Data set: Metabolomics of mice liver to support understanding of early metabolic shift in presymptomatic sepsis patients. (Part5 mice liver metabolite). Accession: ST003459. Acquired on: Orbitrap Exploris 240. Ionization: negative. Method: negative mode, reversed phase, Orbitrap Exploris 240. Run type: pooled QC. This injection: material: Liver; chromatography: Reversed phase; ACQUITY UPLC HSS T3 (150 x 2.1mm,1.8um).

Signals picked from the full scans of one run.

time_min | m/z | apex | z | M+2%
0.07 | 265.851 | 4.0e4 | - | -
0.09 | 161.850 | 1.5e5 | - | -
0.10 | 165.844 | 5.0e4 | - | -
0.10 | 334.825 | 4.8e4 | - | -
0.11 | 163.847 | 1.5e5 | - | -
0.11 | 209.834 | 1.2e5 | - | -
0.11 | 219.863 | 1.2e5 | - | -
0.11 | 347.832 | 7.0e4 | - | -
0.11 | 159.897 | 6.6e4 | - | -
0.11 | 197.808 | 6.5e4 | - | -
0.12 | 221.843 | 1.1e5 | - | -
0.12 | 129.867 | 1.1e5 | - | -
0.12 | 224.896 | 7.4e4 | - | -
0.12 | 195.811 | 6.4e4 | - | -
0.12 | 255.822 | 4.7e4 | - | -
0.13 | 187.874 | 1.4e5 | - | -
0.13 | 123.878 | 7.9e4 | - | -
0.13 | 148.879 | 7.1e4 | - | -
0.13 | 238.875 | 6.5e4 | - | -
0.15 | 169.925 | 1.1e5 | - | -
0.15 | 213.873 | 7.1e4 | - | -
0.15 | 143.884 | 6.9e4 | - | -
0.16 | 133.907 | 1.1e5 | - | -
0.16 | 252.916 | 7.8e4 | - | -
0.17 | 91.912 | 8.8e4 | - | -
0.17 | 87.925 | 3.9e4 | - | -
0.18 | 189.870 | 8.6e4 | - | -
0.18 | 234.924 | 5.8e4 | - | -
0.19 | 233.931 | 1.5e5 | - | -
0.19 | 133.907 | 1.0e5 | - | -
0.21 | 656.715 | 2.6e5 | 1 | -
0.21 | 143.935 | 1.5e5 | - | -
0.21 | 236.930 | 1.2e5 | - | -
0.21 | 274.859 | 9.2e4 | - | -
0.21 | 509.798 | 4.0e4 | - | -
0.22 | 511.793 | 2.5e5 | 1 | -
0.22 | 348.859 | 2.3e5 | - | -
0.22 | 465.787 | 2.0e5 | 1 | 12
0.22 | 654.720 | 7.5e4 | 1 | -
0.22 | 466.817 | 5.8e4 | - | -
0.22 | 334.880 | 5.7e4 | - | -
0.22 | 131.952 | 4.7e4 | - | -
0.22 | 285.909 | 4.5e4 | - | -
0.22 | 209.927 | 4.0e4 | - | -
0.22 | 525.808 | 3.9e4 | - | -
0.23 | 170.941 | 3.0e5 | - | -
0.23 | 344.866 | 2.8e5 | - | -
0.23 | 308.864 | 2.6e5 | - | -
0.23 | 136.910 | 2.6e5 | - | -
0.23 | 307.856 | 2.6e5 | - | -
0.23 | 239.903 | 2.4e5 | - | -
0.23 | 326.830 | 2.3e5 | 1 | 41
0.23 | 100.905 | 1.9e5 | - | -
0.23 | 494.790 | 1.8e5 | 1 | 38
0.23 | 144.943 | 1.6e5 | - | -
0.23 | 349.868 | 1.3e5 | - | -
0.23 | 102.934 | 1.3e5 | - | -
0.23 | 362.875 | 1.2e5 | 1 | -
0.23 | 334.864 | 1.1e5 | - | -
0.23 | 611.718 | 1.1e5 | 1 | 22
0.23 | 416.797 | 1.0e5 | - | -
0.23 | 482.790 | 1.0e5 | 1 | 58
0.23 | 453.786 | 1.0e5 | - | -
0.23 | 554.720 | 1.0e5 | - | -
0.23 | 188.933 | 9.1e4 | - | -
0.23 | 138.907 | 9.0e4 | - | -
0.23 | 148.919 | 8.7e4 | - | -
0.23 | 121.913 | 8.0e4 | - | -
0.23 | 335.862 | 8.0e4 | - | -
0.23 | 298.835 | 7.8e4 | - | -
0.23 | 232.931 | 7.7e4 | - | -
0.23 | 262.858 | 7.6e4 | - | -
0.23 | 408.789 | 7.0e4 | - | -
0.23 | 100.953 | 7.0e4 | - | -
0.23 | 346.865 | 6.8e4 | - | -
0.23 | 316.870 | 6.7e4 | 1 | 48
0.23 | 189.932 | 6.7e4 | - | -
0.23 | 92.920 | 6.5e4 | - | -
0.23 | 184.957 | 6.4e4 | - | -
0.23 | 188.942 | 6.4e4 | - | -
0.23 | 321.872 | 6.2e4 | - | -
0.23 | 207.919 | 6.0e4 | - | -
0.23 | 270.866 | 5.9e4 | - | -
0.23 | 203.906 | 5.8e4 | - | -
0.23 | 252.829 | 5.7e4 | - | -
0.23 | 153.900 | 5.0e4 | - | -
0.23 | 280.869 | 5.0e4 | - | -
0.23 | 342.871 | 5.0e4 | - | -
0.23 | 104.929 | 5.0e4 | - | -
0.23 | 420.789 | 5.0e4 | - | -
0.23 | 324.835 | 4.4e4 | - | -
0.23 | 339.838 | 4.3e4 | - | -
0.23 | 566.720 | 4.2e4 | 1 | 39
0.23 | 349.836 | 4.2e4 | - | -
0.23 | 476.818 | 4.1e4 | - | -
0.23 | 169.945 | 4.0e4 | - | -
0.23 | 449.792 | 4.0e4 | - | -
0.23 | 306.829 | 4.0e4 | - | -
0.23 | 142.897 | 3.9e4 | - | -
0.24 | 154.947 | 1.6e5 | - | -
0.24 | 182.897 | 1.2e5 | - | -
0.24 | 145.941 | 9.4e4 | - | -
0.24 | 498.785 | 8.9e4 | 1 | -
0.24 | 330.887 | 8.6e4 | - | -
0.24 | 556.719 | 5.3e4 | - | -
0.24 | 172.938 | 5.0e4 | - | -
0.24 | 161.885 | 4.7e4 | - | -
0.24 | 340.854 | 4.5e4 | - | -
0.24 | 447.815 | 4.1e4 | - | -
0.25 | 200.933 | 7.5e4 | - | -
0.25 | 100.904 | 6.9e4 | - | -
0.25 | 163.929 | 6.3e4 | - | -
0.25 | 215.926 | 4.0e4 | - | -
0.27 | 138.860 | 8.7e4 | - | -
0.27 | 210.884 | 8.1e4 | - | -
0.27 | 263.866 | 5.9e4 | - | -
0.27 | 345.868 | 4.5e4 | - | -
0.28 | 126.881 | 1.4e5 | - | -
0.28 | 334.838 | 1.2e5 | 1 | -
0.28 | 197.940 | 1.1e5 | - | -
0.28 | 159.887 | 6.5e4 | - | -
0.28 | 197.890 | 6.0e4 | - | -
0.28 | 562.728 | 4.7e4 | 1 | -
0.28 | 316.801 | 4.5e4 | - | -
0.29 | 178.880 | 9.3e4 | - | -
0.29 | 168.946 | 4.0e4 | - | -
0.30 | 461.795 | 1.3e5 | 1 | -
0.30 | 196.941 | 1.1e5 | - | -
0.30 | 230.766 | 1.1e5 | - | -
0.30 | 236.759 | 4.8e4 | - | -
0.31 | 232.764 | 1.7e5 | - | -
0.31 | 234.761 | 1.4e5 | - | -
0.31 | 159.869 | 1.2e5 | - | -
0.31 | 199.936 | 6.9e4 | - | -
0.31 | 336.835 | 4.6e4 | - | -
0.31 | 255.770 | 4.1e4 | - | -
0.31 | 180.879 | 4.0e4 | - | -
0.31 | 126.952 | 3.9e4 | - | -
0.34 | 212.882 | 6.1e4 | - | -
0.42 | 463.794 | 1.1e5 | - | -
0.46 | 315.864 | 8.7e4 | - | -
0.46 | 151.897 | 4.2e4 | - | -
0.52 | 68.996 | 3.0e5 | - | -
0.55 | 142.947 | 5.0e4 | - | -
0.65 | 189.870 | 1.3e5 | - | -
0.68 | 89.024 | 2.5e5 | - | -
0.69 | 123.902 | 1.6e5 | - | -
0.69 | 143.884 | 9.8e4 | - | -
0.69 | 226.901 | 6.6e4 | - | -
0.69 | 145.881 | 6.1e4 | - | -
0.69 | 173.926 | 5.6e4 | - | -
0.77 | 89.024 | 2.6e5 | - | -
0.79 | 352.853 | 7.1e4 | - | -
0.79 | 309.856 | 4.2e4 | - | -
0.80 | 219.863 | 1.6e5 | - | -
0.80 | 163.847 | 1.5e5 | - | -
0.82 | 89.024 | 2.7e5 | - | -
0.84 | 133.907 | 1.2e5 | - | -
0.84 | 155.910 | 5.6e4 | - | -
0.85 | 116.928 | 2.2e5 | - | -
0.86 | 199.899 | 2.1e5 | - | -
0.86 | 169.907 | 6.7e4 | - | -
0.86 | 158.908 | 5.1e4 | - | -
0.87 | 187.874 | 1.8e5 | - | -
0.87 | 153.913 | 1.8e5 | - | -
0.87 | 123.902 | 1.6e5 | - | -
0.87 | 223.902 | 1.4e5 | - | -
0.87 | 129.867 | 1.3e5 | - | -
0.87 | 129.936 | 1.2e5 | - | -
0.87 | 238.875 | 1.0e5 | - | -
0.87 | 248.904 | 9.4e4 | - | -
0.87 | 123.878 | 7.8e4 | - | -
0.87 | 220.909 | 7.5e4 | - | -
0.87 | 293.885 | 7.2e4 | - | -
0.87 | 242.887 | 5.5e4 | - | -
0.87 | 141.913 | 4.7e4 | - | -
0.87 | 171.879 | 4.4e4 | - | -
0.87 | 240.872 | 4.4e4 | - | -
0.89 | 209.834 | 1.3e5 | - | -
0.89 | 213.873 | 9.1e4 | 1 | -
0.89 | 275.919 | 7.8e4 | - | -
0.89 | 265.890 | 6.4e4 | - | -
0.89 | 237.930 | 4.3e4 | - | -
0.89 | 210.879 | 4.2e4 | - | -
0.91 | 133.907 | 9.1e4 | - | -
0.91 | 231.871 | 8.8e4 | - | -
0.91 | 246.965 | 4.3e4 | - | -
0.91 | 455.759 | 4.1e4 | - | -
0.92 | 162.839 | 2.4e5 | - | -
0.92 | 160.842 | 2.3e5 | - | -
0.92 | 170.871 | 1.7e5 | - | -
0.92 | 128.878 | 1.2e5 | - | -
0.92 | 172.868 | 1.1e5 | - | -
0.92 | 187.861 | 8.8e4 | - | -
0.92 | 164.836 | 8.1e4 | - | -
0.92 | 197.890 | 6.2e4 | - | -
0.92 | 153.900 | 6.2e4 | - | -
0.92 | 336.835 | 5.6e4 | - | -
0.92 | 193.877 | 5.1e4 | - | -
0.92 | 248.887 | 5.0e4 | - | -
0.92 | 163.929 | 4.5e4 | - | -
0.92 | 238.858 | 4.2e4 | - | -
0.94 | 219.845 | 1.7e5 | - | -
0.94 | 221.842 | 1.1e5 | - | -
0.94 | 189.858 | 5.7e4 | - | -
0.95 | 183.848 | 5.7e4 | - | -
0.95 | 265.851 | 4.1e4 | - | -
0.95 | 185.845 | 4.0e4 | - | -
0.98 | 161.850 | 1.7e5 | - | -
0.98 | 228.846 | 5.3e4 | - | -
0.98 | 257.819 | 5.2e4 | - | -
0.98 | 255.822 | 4.3e4 | - | -
0.99 | 133.907 | 9.3e4 | - | -
0.99 | 148.879 | 8.0e4 | - | -
1.00 | 179.936 | 1.8e5 | - | -
1.00 | 103.920 | 5.6e4 | - | -
1.00 | 312.917 | 4.9e4 | - | -
1.01 | 302.874 | 3.0e5 | 1 | 109
1.01 | 402.917 | 2.5e5 | 1 | -
1.01 | 418.892 | 1.6e5 | - | -
1.01 | 294.880 | 1.5e5 | 1 | 47
1.01 | 386.939 | 1.4e5 | - | -
1.01 | 314.900 | 1.3e5 | - | -
1.01 | 275.906 | 1.2e5 | - | -
1.01 | 434.867 | 1.1e5 | - | -
1.01 | 289.949 | 1.0e5 | - | -
1.01 | 178.949 | 8.8e4 | - | -
1.01 | 110.943 | 8.7e4 | - | -
1.01 | 303.913 | 7.6e4 | - | -
1.01 | 548.849 | 7.4e4 | - | -
1.01 | 340.946 | 6.1e4 | - | -
1.01 | 205.936 | 5.8e4 | - | -
1.01 | 102.989 | 5.6e4 | - | -
1.01 | 112.940 | 5.4e4 | - | -
1.01 | 420.889 | 5.4e4 | - | -
1.01 | 260.919 | 5.0e4 | - | -
1.01 | 262.930 | 4.8e4 | - | -
1.01 | 276.914 | 4.7e4 | - | -
1.01 | 307.908 | 4.6e4 | - | -
1.01 | 161.926 | 4.6e4 | - | -
1.01 | 317.887 | 4.2e4 | - | -
1.01 | 302.913 | 4.1e4 | - | -
1.01 | 244.964 | 3.9e4 | - | -
1.02 | 163.941 | 2.8e5 | - | -
1.02 | 134.875 | 2.0e5 | - | -
1.02 | 312.903 | 1.7e5 | - | -
1.02 | 306.869 | 1.7e5 | 1 | -
1.02 | 180.862 | 1.4e5 | - | -
1.02 | 320.886 | 1.3e5 | - | -
1.02 | 178.865 | 1.1e5 | - | -
1.02 | 274.879 | 1.0e5 | - | -
1.02 | 144.904 | 9.1e4 | - | -
1.02 | 154.933 | 8.6e4 | - | -
1.02 | 276.876 | 8.4e4 | - | -
1.02 | 188.894 | 6.1e4 | - | -
1.02 | 182.860 | 6.0e4 | - | -
1.02 | 190.891 | 5.9e4 | - | -
1.02 | 278.874 | 5.6e4 | - | -
1.02 | 117.936 | 5.3e4 | - | -
1.02 | 100.914 | 5.0e4 | - | -
1.02 | 156.930 | 4.7e4 | - | -
1.02 | 328.880 | 4.3e4 | - | -
1.04 | 168.836 | 2.6e5 | - | -
1.04 | 136.872 | 2.5e5 | 1 | 33
1.04 | 172.830 | 2.3e5 | - | -
1.04 | 450.842 | 5.1e4 | - | -
1.04 | 140.868 | 5.0e4 | - | -
1.04 | 193.839 | 4.9e4 | - | -
1.06 | 226.966 | 9.5e4 | - | -
1.07 | 131.083 | 1.9e5 | - | -
1.07 | 84.991 | 5.4e4 | - | -
1.08 | 145.098 | 3.0e5 | - | -
1.08 | 248.918 | 1.6e5 | - | -
1.08 | 342.877 | 7.8e4 | - | -
1.08 | 232.130 | 6.0e4 | - | -
1.09 | 176.936 | 1.6e5 | - | -
1.09 | 196.894 | 1.2e5 | - | -
1.11 | 140.012 | 2.2e5 | - | -
1.11 | 289.033 | 1.8e5 | - | -
1.11 | 104.954 | 1.7e5 | - | -
1.11 | 258.038 | 8.8e4 | - | -
1.12 | 165.844 | 2.5e5 | - | -
1.12 | 216.135 | 2.4e5 | - | -
1.12 | 201.071 | 1.6e5 | - | -
1.13 | 96.960 | 2.9e5 | - | -
1.13 | 127.870 | 2.3e5 | - | -
1.13 | 74.025 | 1.9e5 | - | -
1.13 | 225.062 | 1.6e5 | - | -
1.13 | 191.995 | 1.3e5 | - | -
1.13 | 88.040 | 1.3e5 | - | -
1.13 | 138.860 | 9.9e4 | - | -
1.13 | 203.087 | 9.5e4 | - | -
1.13 | 199.937 | 8.6e4 | - | -
1.13 | 125.006 | 8.0e4 | - | -
1.14 | 178.815 | 2.7e5 | - | -
1.14 | 307.073 | 2.4e5 | - | -
1.14 | 131.046 | 2.4e5 | - | -
1.14 | 269.938 | 2.2e5 | - | -
1.14 | 176.817 | 2.2e5 | - | -
1.14 | 209.030 | 1.8e5 | - | -
1.14 | 215.868 | 1.6e5 | - | -
1.14 | 87.009 | 1.6e5 | - | -
1.14 | 125.007 | 1.1e5 | - | -
1.14 | 217.865 | 1.0e5 | - | -
1.14 | 259.816 | 9.3e4 | - | -
1.14 | 210.910 | 8.1e4 | - | -
1.14 | 115.004 | 7.8e4 | - | -
1.14 | 223.933 | 7.2e4 | - | -
1.15 | 191.067 | 2.2e5 | - | -
1.15 | 103.004 | 1.8e5 | - | -
1.15 | 310.941 | 1.2e5 | - | -
1.15 | 254.034 | 7.8e4 | - | -
1.15 | 203.937 | 7.7e4 | - | -
1.15 | 224.978 | 7.2e4 | - | -
1.15 | 176.942 | 5.9e4 | - | -
1.16 | 177.913 | 2.4e5 | - | -
1.16 | 129.936 | 2.3e5 | - | -
1.16 | 218.078 | 2.3e5 | - | -
1.16 | 142.944 | 2.2e5 | - | -
1.16 | 221.903 | 2.0e5 | - | -
1.16 | 205.035 | 1.5e5 | - | -
1.16 | 108.012 | 1.1e5 | - | -
1.16 | 158.931 | 8.3e4 | - | -
1.16 | 183.848 | 7.0e4 | - | -
1.16 | 100.934 | 6.6e4 | - | -
1.16 | 223.900 | 5.6e4 | - | -
1.16 | 113.942 | 5.4e4 | - | -
1.16 | 122.976 | 5.1e4 | - | -
1.16 | 142.937 | 4.3e4 | - | -
1.17 | 161.057 | 2.4e5 | - | -
1.17 | 233.971 | 1.3e5 | - | -
1.17 | 274.974 | 1.2e5 | - | -
1.17 | 85.947 | 1.0e5 | - | -
1.17 | 201.052 | 9.9e4 | - | -
1.17 | 133.014 | 9.4e4 | - | -
1.17 | 174.829 | 7.1e4 | - | -
1.17 | 141.958 | 5.1e4 | - | -
1.18 | 558.065 | 2.8e5 | 1 | -
1.18 | 189.858 | 1.1e5 | - | -
1.18 | 274.141 | 1.1e5 | - | -
1.18 | 198.061 | 1.1e5 | - | -
1.18 | 244.987 | 9.3e4 | - | -
1.18 | 159.030 | 8.9e4 | - | -
1.18 | 299.919 | 8.7e4 | - | -
1.19 | 258.979 | 1.6e5 | - | -
1.19 | 225.099 | 8.8e4 | - | -
1.19 | 576.076 | 8.6e4 | - | -
1.21 | 128.035 | 2.2e5 | - | -
1.21 | 163.025 | 1.7e5 | - | -
1.21 | 253.057 | 5.0e4 | - | -
1.22 | 325.125 | 2.2e5 | - | -
1.22 | 131.083 | 1.5e5 | - | -
1.22 | 286.989 | 4.9e4 | - | -
1.22 | 347.833 | 3.9e4 | - | -
1.23 | 152.996 | 3.0e5 | - | -
1.23 | 245.971 | 2.9e5 | - | -
1.23 | 347.018 | 2.6e5 | - | -
1.23 | 149.046 | 2.6e5 | - | -
1.23 | 246.073 | 2.4e5 | - | -
1.23 | 546.173 | 2.4e5 | - | -
1.23 | 323.979 | 2.3e5 | 1 | -
1.23 | 273.979 | 2.2e5 | - | -
1.23 | 300.040 | 2.2e5 | - | -
1.23 | 87.009 | 2.1e5 | - | -
1.23 | 85.030 | 1.8e5 | - | -
1.23 | 379.021 | 1.7e5 | - | -
1.23 | 211.001 | 1.7e5 | - | -
1.23 | 370.115 | 1.6e5 | - | -
1.23 | 370.027 | 1.6e5 | - | -
1.23 | 277.033 | 1.6e5 | - | -
1.23 | 403.036 | 1.5e5 | - | -
1.23 | 205.053 | 1.4e5 | - | -
1.23 | 171.041 | 1.4e5 | - | -
1.23 | 167.952 | 1.1e5 | - | -
1.23 | 304.870 | 9.6e4 | - | -
1.23 | 264.041 | 8.5e4 | - | -
1.23 | 275.125 | 8.5e4 | - | -
1.23 | 314.984 | 6.3e4 | - | -
1.23 | 304.071 | 6.3e4 | - | -
1.23 | 203.074 | 6.1e4 | - | -
1.23 | 487.000 | 5.7e4 | - | -
1.23 | 343.995 | 4.9e4 | - | -
1.23 | 278.982 | 4.0e4 | - | -
1.24 | 412.031 | 2.7e5 | - | -
1.24 | 135.030 | 1.6e5 | - | -
1.24 | 228.799 | 1.6e5 | - | -
1.24 | 275.045 | 1.5e5 | - | -
1.24 | 218.043 | 1.3e5 | - | -
1.24 | 424.032 | 1.2e5 | - | -
1.24 | 355.087 | 1.2e5 | - | -
1.24 | 295.025 | 1.1e5 | - | -
1.24 | 369.123 | 1.0e5 | - | -
1.24 | 306.969 | 9.8e4 | - | -
1.24 | 99.009 | 8.3e4 | - | -
1.24 | 182.066 | 6.7e4 | - | -
1.24 | 158.939 | 6.6e4 | - | -
1.24 | 220.040 | 5.6e4 | - | -
1.24 | 343.046 | 4.7e4 | - | -
1.25 | 102.949 | 3.0e5 | - | -
1.25 | 277.973 | 2.2e5 | - | -
